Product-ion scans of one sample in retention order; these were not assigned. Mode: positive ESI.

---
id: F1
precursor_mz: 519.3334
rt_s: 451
peak_list:
  517.3749: 19
  519.3334: 999

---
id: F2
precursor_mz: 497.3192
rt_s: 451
peak_list:
  90.9780: 15
  158.9634: 17
  226.9521: 18
  495.2942: 11
  497.3190: 999

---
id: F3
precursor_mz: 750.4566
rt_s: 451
peak_list:
  89.0601: 20
  216.9205: 11
  226.9512: 32
  307.2676: 36
  308.2651: 17
  684.4151: 15
  684.9206: 31
  685.4271: 12
  724.7670: 12
  747.4634: 15
  750.4554: 999

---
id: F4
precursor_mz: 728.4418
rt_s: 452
peak_list:
  200.9516: 21
  226.9539: 11
  307.2660: 35
  662.4003: 14
  709.4388: 10
  725.4415: 18
  728.4421: 999

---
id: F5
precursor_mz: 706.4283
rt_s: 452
peak_list:
  128.9530: 12
  158.9698: 13
  226.9496: 30
  307.2659: 48
  640.8804: 11
  644.0131: 14
  706.4319: 999

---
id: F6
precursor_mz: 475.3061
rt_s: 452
peak_list:
  64.9803: 9
  133.0836: 15
  200.9526: 11
  475.3057: 999

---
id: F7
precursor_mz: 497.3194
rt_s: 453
peak_list:
  158.9627: 85
  226.9533: 32
  481.2674: 34
  497.3192: 999

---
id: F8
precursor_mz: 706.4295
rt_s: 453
peak_list:
  128.9546: 24
  200.9537: 17
  226.9523: 85
  307.2602: 39
  368.8867: 23
  507.2778: 48
  640.3870: 51
  640.8941: 18
  644.0139: 47
  645.0255: 17
  703.4171: 15
  706.4297: 999

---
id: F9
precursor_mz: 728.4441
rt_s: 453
peak_list:
  200.9547: 64
  255.2319: 113
  256.2266: 25
  307.2588: 35
  507.2761: 35
  662.4023: 88
  662.9133: 58
  663.3933: 25
  728.4421: 999

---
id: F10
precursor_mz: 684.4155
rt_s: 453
peak_list:
  128.9572: 27
  200.9524: 26
  216.9234: 27
  255.2269: 34
  307.2635: 34
  352.9111: 25
  354.8943: 23
  507.2729: 40
  618.3737: 31
  664.7170: 21
  681.4168: 24
  684.4172: 999

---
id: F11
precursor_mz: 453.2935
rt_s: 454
peak_list:
  117.0893: 10
  129.0722: 10
  453.2931: 999

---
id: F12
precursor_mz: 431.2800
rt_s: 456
peak_list:
  90.9766: 47
  158.9637: 36
  311.2952: 35
  431.2801: 999

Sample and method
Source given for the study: Marine Sediment
Acquired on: impact
Extract: 50% methanol
Method: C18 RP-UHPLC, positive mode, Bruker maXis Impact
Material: marine reef sediment
Project: SEED Sediment Samples Dec 2018
